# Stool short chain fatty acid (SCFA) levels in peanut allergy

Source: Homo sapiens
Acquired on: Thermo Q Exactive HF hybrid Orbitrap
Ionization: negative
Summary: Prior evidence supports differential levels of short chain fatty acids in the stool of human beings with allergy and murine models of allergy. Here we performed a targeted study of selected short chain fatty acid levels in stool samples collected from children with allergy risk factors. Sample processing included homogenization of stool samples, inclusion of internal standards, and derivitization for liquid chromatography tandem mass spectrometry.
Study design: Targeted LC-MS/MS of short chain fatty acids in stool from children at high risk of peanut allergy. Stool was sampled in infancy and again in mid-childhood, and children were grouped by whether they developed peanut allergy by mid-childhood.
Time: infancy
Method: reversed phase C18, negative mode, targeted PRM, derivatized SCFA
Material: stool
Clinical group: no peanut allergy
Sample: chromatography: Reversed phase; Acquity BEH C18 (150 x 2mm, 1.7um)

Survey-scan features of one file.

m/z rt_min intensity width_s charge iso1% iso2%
392.8471 6.68 4.9e3 8 - - -
186.9336 6.70 6.0e3 12 - - -
193.9264 6.70 5.9e3 31 - - -
234.0523 6.70 2.7e4 3 - - -
167.0708 6.70 5.7e3 19 - - -
298.1050 6.70 5.6e3 1 - - -
354.8963 6.71 6.1e3 5 - - -
250.8844 6.71 5.2e3 4 - - -
363.8896 6.71 5.1e3 9 - - -
355.8559 6.72 6.7e3 17 - - -
288.9370 6.72 9.7e3 66 - - -
365.8899 6.72 6.7e3 4 - - -
238.0471 6.73 1.8e4 3 - - -
199.8992 6.73 9.6e3 5 - - -
215.0098 6.73 2.9e4 2 - - -
422.2088 6.73 2.3e4 2 1 21 27
448.2198 6.73 1.0e4 3 - - -
344.9798 6.73 5.8e3 7 - - -
326.8550 6.73 4.8e3 8 - - -
385.2241 6.74 2.1e4 3 - - -
267.8484 6.74 7.1e3 33 - - -
261.8928 6.74 6.5e3 30 - - -
421.2010 6.74 5.4e3 2 - - -
420.8604 6.74 4.9e3 8 - - -
433.2409 6.74 1.0e4 3 - - -
199.8991 6.74 1.0e4 2 - - -
209.8337 6.74 5.0e3 2 - - -
182.9212 6.75 2.3e4 9 - - -
166.0140 6.75 6.0e3 6 - - -
180.8124 6.75 7.0e3 8 - - -
159.8861 6.75 6.2e3 17 - - -
263.8898 6.75 4.9e3 9 - - -
154.0139 6.76 1.5e4 3 - - -
305.0343 6.76 8.7e3 3 - - -
323.9388 6.76 6.2e3 14 - - -
380.9235 6.76 4.9e3 4 - - -
179.0345 6.76 4.8e3 6 - - -
199.8992 6.76 9.4e3 5 - - -
168.9056 6.76 5.3e3 4 - - -
189.0166 6.77 4.9e3 3 - - -
215.0098 6.77 2.8e4 1 - - -
319.1053 6.78 1.5e4 3 - - -
323.9099 6.78 7.0e3 6 - - -
364.2000 6.78 4.9e3 1 - - -
185.0427 6.78 4.8e3 2 - - -
282.1292 6.79 1.0e4 5 - - -
283.9474 6.79 7.8e3 21 - - -
396.8826 6.79 5.8e3 7 - - -
384.8632 6.79 5.6e3 6 - - -
433.8374 6.79 5.2e3 4 - - -
239.1231 6.79 5.6e3 6 - - -
290.9497 6.80 5.1e3 9 - - -
173.1179 6.80 5.8e3 33 - - -
355.8940 6.80 5.8e3 11 - - -
475.8607 6.80 5.5e3 21 - - -
423.8437 6.80 5.4e3 3 - - -
295.8822 6.81 6.8e3 16 - - -
360.1402 6.81 6.1e3 2 - - -
280.0080 6.81 4.9e3 4 - - -
174.9139 6.81 2.2e4 5 - - -
235.8609 6.81 1.2e4 5 - - -
364.0796 6.81 1.2e4 3 - - -
388.8920 6.81 1.0e4 64 - - -
174.9978 6.82 1.7e4 1 - - -
180.9287 6.82 1.1e4 6 - - -
315.0589 6.82 5.9e3 2 - - -
151.0118 6.82 5.7e3 2 - - -
482.8783 6.82 5.7e3 6 - - -
165.0299 6.82 1.1e4 3 - - -
442.8948 6.83 1.2e4 44 - - -
356.9415 6.83 7.4e3 3 - - -
187.9341 6.83 6.3e3 8 - - -
235.9906 6.84 1.5e4 11 - - -
228.9029 6.84 9.7e3 35 - - -
443.1755 6.84 8.6e3 2 - - -
276.9222 6.84 5.7e3 3 - - -
178.9937 6.84 5.5e3 10 - - -
196.8847 6.84 5.3e3 10 - - -
216.9371 6.84 4.9e3 21 - - -
199.8993 6.84 1.0e4 3 - - -
323.9009 6.84 8.4e3 11 - - -
297.1535 6.84 7.6e3 20 - - -
265.1483 6.84 7.2e3 16 - - -
325.1849 6.84 6.7e3 20 - - -
237.9077 6.84 6.4e3 5 - - -
421.8431 6.84 5.0e3 7 - - -
166.9427 6.84 5.0e3 7 - - -
365.8898 6.85 9.0e3 3 - - -
469.9139 6.85 6.7e3 59 - - -
209.8337 6.85 5.3e3 5 - - -
390.8928 6.85 5.0e3 4 - - -
182.9212 6.85 2.3e4 7 - - -
376.9045 6.85 8.6e3 28 - - -
252.5728 6.85 7.3e3 5 - - -
363.8893 6.85 6.3e3 1 - - -
488.8952 6.85 8.2e3 23 - - -
261.8514 6.85 6.1e3 46 - - -
267.8873 6.85 5.7e3 12 - - -
339.9115 6.86 1.1e4 16 - - -
464.8794 6.86 7.9e3 49 - - -
230.9000 6.86 6.5e3 26 - - -
159.9812 6.86 6.2e3 2 - - -
177.9517 6.86 5.8e3 4 - - -
354.8974 6.86 5.7e3 2 - - -
235.8623 6.86 1.2e4 3 - - -
362.9416 6.86 8.8e3 34 - - -
174.8867 6.87 7.3e3 3 - - -
374.9072 6.88 2.8e4 136 - - -
174.9966 6.88 2.6e4 2 - - -
252.9970 6.88 1.7e4 69 - - -
181.0159 6.88 1.4e4 11 - - -
359.0356 6.89 2.2e4 5 - - -
159.0656 6.89 1.8e4 2 - - -
356.0321 6.89 1.6e4 5 - - -
484.1239 6.89 1.4e4 4 - - -
213.5321 6.89 1.3e4 2 - - -
244.9856 6.90 2.9e4 48 - - -
252.0752 6.90 2.1e4 5 - - -
294.9538 6.90 2.1e4 9 - - -
438.0622 6.90 1.9e4 3 - - -
405.8771 6.90 1.3e4 3 - - -
385.9399 6.90 1.2e4 2 - - -
324.0842 6.90 2.6e4 4 - - -
296.0892 6.90 2.5e4 4 - - -
174.9965 6.90 2.4e4 5 - - -
317.1520 6.90 1.9e4 4 - - -
163.9407 6.90 1.4e4 5 - - -
180.9297 6.90 1.3e4 11 - - -
182.9770 6.91 2.9e4 4 - - -
204.9565 6.91 2.5e4 22 - - -
415.9861 6.91 2.5e4 6 - - -
339.9665 6.91 2.1e4 6 - - -
308.9168 6.91 2.0e4 67 - - -
178.0254 6.91 1.9e4 3 - - -
354.0329 6.91 1.8e4 4 - - -
487.9853 6.91 1.6e4 3 - - -
313.9906 6.91 1.6e4 7 - - -
424.0196 6.91 2.8e4 3 - - -
169.0915 6.91 2.7e4 4 - - -
304.1400 6.91 2.2e4 3 - - -
383.0178 6.91 1.8e4 4 - - -
331.0406 6.91 1.8e4 4 - - -
188.1006 6.91 1.4e4 24 - - -
204.9665 6.91 1.4e4 40 - - -
258.1037 6.92 2.6e4 3 - - -
349.9955 6.92 2.5e4 5 - - -
349.0797 6.92 2.5e4 4 - - -
389.0251 6.92 1.5e4 4 - - -
277.0972 6.92 1.9e4 5 - - -
181.0156 6.92 1.5e4 3 - - -
300.9325 6.93 1.6e4 3 - - -
413.2013 6.93 2.8e4 3 - - -
244.9480 6.93 2.8e4 2 - - -
388.8746 6.93 1.9e4 2 - - -
416.1333 6.93 1.9e4 2 - - -
298.1049 6.93 1.8e4 4 - - -
413.8901 6.93 1.8e4 4 - - -
292.9093 6.93 1.6e4 3 - - -
462.8795 6.93 1.2e4 7 - - -
279.9551 6.93 1.1e4 37 - - -
456.8626 6.94 1.4e4 3 - - -
185.0064 6.94 1.3e4 5 - - -
460.1591 6.94 1.9e4 3 - - -
257.9193 6.94 1.9e4 3 - - -
211.0918 6.95 2.6e4 5 - - -
453.1304 6.95 1.6e4 2 - - -
241.8923 6.95 1.3e4 43 - - -
248.9189 6.95 1.9e4 3 - - -
367.9073 6.95 1.4e4 4 - - -
316.8750 6.95 1.1e4 9 - - -
196.9467 6.95 9.9e3 9 - - -
154.9275 6.95 9.4e3 2 - - -
269.9066 6.95 7.7e3 6 - - -
174.9146 6.96 2.4e4 8 - - -
218.3207 6.96 1.5e4 1 - - -
275.9064 6.96 1.5e4 1 - - -
166.9258 6.96 1.3e4 3 - - -
165.0663 6.96 1.3e4 2 - - -
223.7292 6.96 1.2e4 1 - - -
228.9604 6.96 1.2e4 3 - - -
307.9697 6.96 1.0e4 2 - - -
193.0503 6.96 6.8e3 7 - - -
403.8793 6.96 1.7e4 8 - - -
294.8856 6.96 1.6e4 3 - - -
228.9029 6.96 1.5e4 2 - - -
417.1539 6.96 1.3e4 3 - - -
366.9313 6.96 1.0e4 3 - - -
282.9541 6.96 8.8e3 18 - - -
300.9196 6.96 8.4e3 7 - - -
324.9086 6.96 7.8e3 4 - - -
235.8622 6.97 1.5e4 7 - - -
289.9975 6.97 1.1e4 3 - - -
309.8706 6.97 9.5e3 51 - - -
181.9467 6.97 5.7e3 3 - - -
162.0190 6.97 1.3e4 1 - - -
191.9315 6.97 1.3e4 5 - - -
481.8774 6.97 9.5e3 2 - - -
203.2180 6.97 9.0e3 1 - - -
308.9593 6.97 9.0e3 2 - - -
322.9048 6.97 8.6e3 53 - - -
